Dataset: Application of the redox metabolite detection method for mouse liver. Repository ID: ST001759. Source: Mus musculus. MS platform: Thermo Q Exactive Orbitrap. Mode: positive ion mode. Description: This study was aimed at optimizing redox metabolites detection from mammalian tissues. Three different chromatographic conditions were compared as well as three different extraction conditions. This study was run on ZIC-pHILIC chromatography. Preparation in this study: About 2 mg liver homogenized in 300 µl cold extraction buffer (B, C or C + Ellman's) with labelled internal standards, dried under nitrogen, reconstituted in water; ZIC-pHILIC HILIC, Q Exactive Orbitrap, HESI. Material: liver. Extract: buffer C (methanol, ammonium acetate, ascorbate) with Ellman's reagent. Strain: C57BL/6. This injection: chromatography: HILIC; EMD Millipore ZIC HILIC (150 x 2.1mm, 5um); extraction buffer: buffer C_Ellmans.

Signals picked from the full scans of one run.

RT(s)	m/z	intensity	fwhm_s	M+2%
1167	798.712	2.4e4	14	-
1168	546.794	7.8e4	51	-
1168	652.757	6.0e4	29	-
1168	378.879	5.1e4	44	-
1168	604.795	4.4e4	33	-
1168	275.913	4.0e4	39	-
1168	480.822	3.9e4	36	-
1168	758.220	3.2e4	137	-
1168	866.726	2.8e4	39	-
1168	478.838	2.8e4	53	-
1170	526.883	4.5e4	42	-
1170	626.789	3.6e4	33	-
1170	707.810	3.5e4	32	-
1170	444.851	3.5e4	45	-
1170	625.786	3.3e4	11	-
1170	435.855	2.8e4	35	-
1170	656.778	2.5e4	35	-
1170	412.866	2.4e4	24	-
1170	223.064	2.0e4	15	-
1170	256.059	1.7e4	20	-
1171	252.928	1.3e5	47	-
1171	550.838	3.7e4	38	-
1171	844.774	3.2e4	35	-
1171	696.819	3.0e4	32	-
1171	199.131	2.6e4	33	-
1173	698.792	9.8e4	38	-
1173	484.896	7.6e4	56	-
1173	425.287	4.1e4	45	-
1173	822.741	3.4e4	27	-
1173	213.185	1.6e4	18	-
1174	418.871	5.1e4	47	-
1174	634.820	5.0e4	30	-
1174	780.801	4.0e4	14	-
1174	539.847	3.7e4	33	-
1174	875.774	3.5e4	23	-
1174	276.914	3.1e4	45	-
1176	614.810	1.5e5	38	-
1176	508.847	1.2e5	38	-
1176	760.792	7.2e4	30	-
1176	157.083	6.2e4	41	-
1176	130.958	5.0e4	45	-
1176	312.907	4.1e4	51	-
1176	824.766	3.9e4	20	-
1176	665.820	3.9e4	30	-
1176	800.811	2.9e4	17	-
1176	185.092	2.3e4	11	-
1176	897.757	2.1e4	21	-
1176	96.044	2.1e4	26	-
1176	203.223	1.7e4	15	-
1177	296.918	1.1e5	45	-
1177	486.864	8.5e4	36	-
1177	129.957	7.3e4	48	-
1177	464.883	6.1e4	44	-
1177	551.813	5.6e4	33	-
1177	380.900	3.2e4	39	-
1177	496.820	3.1e4	42	-
1177	548.865	3.0e4	39	-
1177	643.837	2.6e4	21	-
1177	835.754	2.4e4	11	-
1179	764.738	1.1e5	35	-
1179	782.774	8.5e4	33	-
1179	654.829	8.1e4	33	-
1179	212.033	5.4e4	27	-
1179	791.792	4.5e4	29	-
1179	128.959	4.4e4	38	-
1179	749.801	4.4e4	27	-
1179	729.793	3.8e4	18	-
1179	519.839	3.7e4	26	-
1179	709.783	3.7e4	32	-
1179	716.828	3.5e4	33	-
1179	645.810	3.4e4	33	-
1179	815.747	3.3e4	27	-
1179	317.191	2.8e4	53	-
1179	912.694	2.7e4	20	-
1179	696.771	1.9e4	12	-
1180	354.895	1.0e5	36	-
1180	826.739	7.1e4	35	-
1180	487.841	4.9e4	30	-
1180	802.783	4.1e4	17	-
1180	128.958	3.9e4	38	-
1180	687.801	3.8e4	26	-
1180	708.746	3.2e4	26	-
1180	838.715	2.7e4	18	-
1180	393.864	2.7e4	23	-
1180	798.712	2.6e4	29	-
1180	118.050	2.2e4	24	-
1182	592.828	1.3e5	39	-
1182	570.847	9.3e4	36	-
1182	738.811	5.9e4	30	-
1182	398.885	5.9e4	42	-
1182	623.828	5.3e4	23	-
1183	530.830	1.4e5	39	-
1183	358.892	1.3e5	44	-
1183	676.810	1.1e5	35	-
1183	698.766	7.2e4	33	-
1183	498.831	6.0e4	35	-
1183	822.793	5.2e4	30	-
1183	656.801	4.7e4	27	-
1183	740.785	4.4e4	24	-
1183	866.757	3.2e4	29	-
1183	731.756	3.0e4	14	-
1183	700.765	2.9e4	33	-
1183	111.117	1.8e4	18	-
1185	804.758	1.0e5	33	-
1185	128.949	5.4e4	32	-
1185	128.949	5.2e4	39	-
1185	751.773	4.9e4	12	-
1185	928.757	3.9e4	30	-
1185	488.838	3.8e4	35	-
1185	447.849	3.8e4	41	-
1185	837.726	3.7e4	12	-
1185	864.782	2.6e4	20	-
1185	572.805	2.5e4	14	-
1185	689.772	2.3e4	23	-
1185	191.128	2.1e4	51	-
1185	128.960	1.8e4	18	-
1185	759.221	1.7e4	14	-
1186	592.802	1.6e5	38	-
1186	420.867	1.1e5	38	-
1186	605.792	6.9e4	35	-
1186	742.757	6.7e4	35	-
1186	583.810	4.8e4	21	-
1186	466.842	4.7e4	30	-
1186	217.104	4.5e4	26	-
1186	813.774	3.9e4	30	-
1186	833.784	3.9e4	29	-
1186	793.763	3.9e4	24	-
1186	678.771	3.8e4	18	-
1186	870.703	3.6e4	29	-
1186	954.681	3.5e4	33	-
1186	932.701	3.4e4	32	-
1186	166.975	3.2e4	33	-
1186	886.766	3.1e4	27	-
1186	855.764	3.0e4	30	-
1186	848.717	2.7e4	26	-
1186	137.071	2.5e4	41	-
1186	121.101	1.7e4	14	-
1188	636.793	1.6e5	38	-
1188	720.775	1.2e5	33	-
1188	316.188	1.1e5	50	-
1188	541.819	8.8e4	29	-
1188	531.816	7.6e4	21	-
1188	584.799	7.1e4	36	-
1188	499.828	6.5e4	36	-
1188	594.802	6.2e4	15	-
1188	718.802	5.7e4	26	-
1188	561.828	5.1e4	32	-
1188	603.819	5.0e4	30	-
1188	774.744	4.1e4	30	-
1188	771.783	3.9e4	24	-
1188	590.807	3.6e4	42	-
1188	215.125	3.3e4	33	-
1188	236.922	3.0e4	41	-
1188	261.121	3.0e4	78	-
1188	111.055	2.5e4	45	-
1188	657.777	2.4e4	14	-
1188	762.764	2.4e4	26	-
1188	204.159	2.1e4	38	-
1188	129.091	1.9e4	42	-
1189	581.837	5.4e4	29	-
1189	524.836	4.5e4	38	-
1189	667.792	4.4e4	23	-
1189	711.755	4.0e4	30	-
1189	632.847	3.7e4	33	-
1189	378.905	3.7e4	57	-
1189	637.779	3.6e4	20	-
1189	553.814	3.4e4	29	-
1189	74.098	3.0e4	15	-
1189	763.749	2.7e4	32	-
1189	752.762	2.4e4	27	-
1189	633.783	2.4e4	9	-
1189	550.814	2.0e4	57	-
1189	234.134	1.9e4	11	-
1191	906.776	5.2e4	27	-
1191	557.246	4.3e4	57	-
1191	235.921	4.2e4	47	-
1191	273.167	4.1e4	41	-
1191	612.837	3.5e4	29	-
1191	261.131	2.6e4	30	-
1191	516.815	2.4e4	24	-
1191	485.829	2.2e4	21	-
1191	151.075	2.1e4	17	-
1191	332.331	1.9e4	9	-
1191	153.102	1.8e4	14	-
1191	153.066	1.7e4	12	-
1192	348.878	2.3e4	17	-
1194	128.950	3.7e4	14	-
1194	117.102	2.0e4	38	-
1194	200.201	1.9e4	14	-
1194	124.076	1.7e4	24	-
1195	602.783	3.4e4	20	-
1195	570.808	2.1e4	47	-
1195	96.081	2.0e4	60	-
1195	612.182	1.9e4	30	-
1195	173.165	1.9e4	20	-
1195	166.098	1.8e4	18	-
1197	286.928	8.2e4	51	-
1197	549.803	3.5e4	42	-
1197	495.825	2.4e4	21	-
1197	358.880	2.1e4	11	-
1197	676.770	2.1e4	42	-
1197	226.097	2.0e4	15	-
1197	272.915	1.8e4	9	-
1197	88.112	1.7e4	17	-
1198	98.984	3.5e4	84	-
1198	306.902	2.4e4	14	-
1198	820.723	2.3e4	17	-
1198	736.743	2.1e4	8	-
1198	225.196	1.9e4	24	-
1198	140.082	1.9e4	14	-
1198	164.128	1.8e4	32	-
1200	674.747	2.9e4	11	-
1200	608.802	2.6e4	8	-
1200	346.895	1.9e4	15	-
1200	464.844	1.9e4	11	-
1201	608.777	3.4e4	12	-
1201	362.898	2.8e4	20	-
1201	156.077	2.5e4	36	-
1201	405.299	2.1e4	15	-
1201	524.820	1.9e4	8	-
1201	251.070	1.8e4	32	-
1203	396.848	1.5e5	14	-
1203	462.820	8.8e4	14	-
1203	218.949	7.6e4	20	-
1203	568.784	6.6e4	15	-
1203	502.813	6.2e4	14	-
1203	330.876	4.1e4	15	-
1203	440.838	3.8e4	11	-
1203	284.920	3.1e4	20	-
1203	668.734	3.0e4	6	-
1203	148.061	2.6e4	14	-
1203	412.866	2.5e4	23	-
1203	96.044	2.2e4	26	-
1203	630.781	2.1e4	11	-
1203	203.956	2.1e4	9	-
1203	240.931	2.0e4	18	-
1203	234.149	1.8e4	18	-
1203	153.132	1.7e4	26	-
1203	164.107	1.7e4	23	-
1204	356.856	1.6e5	14	-
1204	390.831	4.1e4	14	-
1204	418.856	3.7e4	15	-
1204	562.766	3.1e4	9	-
1204	436.840	2.6e4	11	-
1204	502.839	1.7e4	8	-
1206	224.912	5.4e4	15	-
1206	334.874	4.7e4	17	-
1206	302.902	3.2e4	12	-
1206	252.890	2.6e4	11	-
1206	292.882	2.3e4	12	-
1206	137.096	2.1e4	39	-
1207	584.758	3.7e4	9	-
1207	115.075	3.7e4	51	-
1207	296.926	3.5e4	21	-
1207	222.917	3.5e4	17	-
1207	518.787	3.2e4	9	-
1207	268.902	3.1e4	15	-
1207	430.823	3.1e4	14	-
1207	300.894	2.5e4	15	-
1207	576.410	2.3e4	17	-
1207	194.154	1.8e4	18	-
1207	177.112	1.8e4	12	-
1209	412.822	8.0e4	12	-
1209	478.794	5.4e4	11	-
1209	196.938	5.2e4	24	-
1209	258.888	2.4e4	12	-
1209	600.731	2.1e4	9	-
1209	434.830	2.1e4	8	-
1210	372.830	9.7e4	15	-
1210	218.896	9.7e4	18	-
1210	139.018	7.2e4	15	-
1210	324.859	5.5e4	17	-
1210	494.768	4.9e4	12	-
1210	350.848	4.2e4	15	-
1210	308.856	2.8e4	14	-
1210	223.096	2.7e4	33	-
1210	174.001	2.6e4	23	-
1210	578.742	2.5e4	12	-
1210	120.102	2.1e4	27	-
1210	378.872	2.0e4	20	-
1210	594.717	1.9e4	11	-
1210	159.100	1.7e4	6	-
1210	327.078	1.7e4	23	-
1212	340.833	5.8e4	18	-
1212	284.867	5.3e4	14	-
1212	406.805	3.2e4	17	-
1212	446.796	2.5e4	21	-
1212	219.983	2.5e4	36	-
1212	133.101	2.5e4	104	-
1212	202.918	2.3e4	24	-
1212	244.190	1.9e4	14	-
1213	388.804	8.5e4	23	-
1213	428.796	6.6e4	12	-
1215	510.742	4.9e4	17	-
1215	268.864	4.2e4	27	-
1215	444.770	3.9e4	41	-
1215	390.802	2.3e4	14	-
1215	278.883	1.9e4	18	-
1215	155.082	1.9e4	30	-
1215	151.075	1.6e4	15	-
1216	322.832	1.4e5	42	-
1216	338.852	2.7e4	18	-
1216	544.717	2.5e4	14	-
1216	488.760	2.2e4	14	-
1216	152.071	2.2e4	26	-
1216	360.829	2.0e4	26	-
1216	450.804	1.9e4	18	-
1216	125.060	1.8e4	18	-
1218	210.113	2.1e4	11	-
1218	218.043	1.9e4	21	-
1221	612.180	1.8e4	12	-
1221	254.175	1.7e4	17	-
1221	528.714	1.7e4	9	-
1222	284.837	6.3e4	41	-
1222	139.018	5.9e4	6	-
1222	324.830	3.9e4	27	-
1222	202.892	2.9e4	44	-
1222	685.202	1.8e4	35	-
1222	230.175	1.7e4	15	-
1224	526.716	3.4e4	24	-
1224	384.794	2.6e4	9	-
1224	231.159	2.0e4	30	-
1224	322.295	1.8e4	17	-
1224	759.220	1.7e4	21	-
1225	344.840	2.5e4	33	-
1225	278.269	1.7e4	20	-
1225	320.836	1.7e4	17	-
1227	404.778	7.2e4	36	-
1227	406.776	2.6e4	35	-
1227	466.778	2.5e4	38	-
1227	371.101	2.1e4	20	-
1227	140.082	2.0e4	8	-
1228	139.018	7.0e4	11	-
1228	172.919	4.9e4	33	-
1228	238.891	4.9e4	42	-
1228	504.734	3.0e4	24	-
1228	482.752	2.9e4	29	-
1228	544.752	2.3e4	32	-
1228	184.133	2.2e4	17	-
1228	127.050	1.8e4	17	-
1228	405.299	1.8e4	23	-
1230	316.815	5.7e4	39	-
1230	356.807	4.5e4	44	-
1230	276.831	3.8e4	30	-
1230	558.663	3.4e4	14	-
1230	360.814	3.2e4	30	-
1230	294.858	2.4e4	29	-
1230	444.796	2.1e4	30	-
1230	376.803	2.1e4	15	-
1230	560.690	1.9e4	21	-
1231	422.749	2.8e4	32	-
1231	234.840	2.3e4	23	-
1231	120.102	2.1e4	9	-
1231	118.065	1.8e4	12	-
1233	354.780	8.8e4	29	-
1233	232.842	6.3e4	26	-
1233	382.796	5.7e4	38	-
1233	398.770	5.4e4	26	-
1233	198.923	4.2e4	38	-
1233	212.912	3.7e4	41	-
1233	180.872	2.7e4	32	-
1233	155.070	1.9e4	12	-
1233	400.768	1.9e4	20	-
1233	612.181	1.7e4	11	-
1234	96.928	5.2e4	35	-
1234	438.753	4.8e4	39	-
1234	436.725	4.2e4	23	-
1234	460.744	3.6e4	32	-
1234	542.690	3.5e4	32	-
1234	356.778	3.4e4	23	-
1234	316.785	3.1e4	27	-
1234	454.727	2.7e4	29	-
1234	520.708	2.3e4	15	-
1234	535.265	2.0e4	41	-
1234	498.726	1.9e4	12	-
1234	251.070	1.9e4	8	-
1234	117.102	1.9e4	15	-
1234	228.886	1.8e4	24	-
1234	388.755	1.7e4	14	-
1234	167.082	1.7e4	21	-
1236	338.806	1.2e5	36	-
1236	314.787	1.0e5	24	-
1236	300.811	7.7e4	32	-
1236	218.866	3.8e4	36	-
1236	460.770	2.7e4	18	-
1236	376.788	2.4e4	26	-
1236	528.778	2.0e4	26	-
1236	136.112	1.8e4	23	-
1236	438.723	1.7e4	15	-
1237	250.843	5.8e4	32	-
1237	340.804	4.2e4	35	-
1237	161.905	2.4e4	42	-
1237	244.191	2.0e4	29	-
1237	288.006	2.0e4	20	-
1237	118.050	1.9e4	33	-
1237	606.752	1.9e4	20	-
1237	384.794	1.7e4	14	-
1237	309.227	1.7e4	15	-
1237	152.924	1.6e4	14	-
1239	332.789	3.3e4	30	-
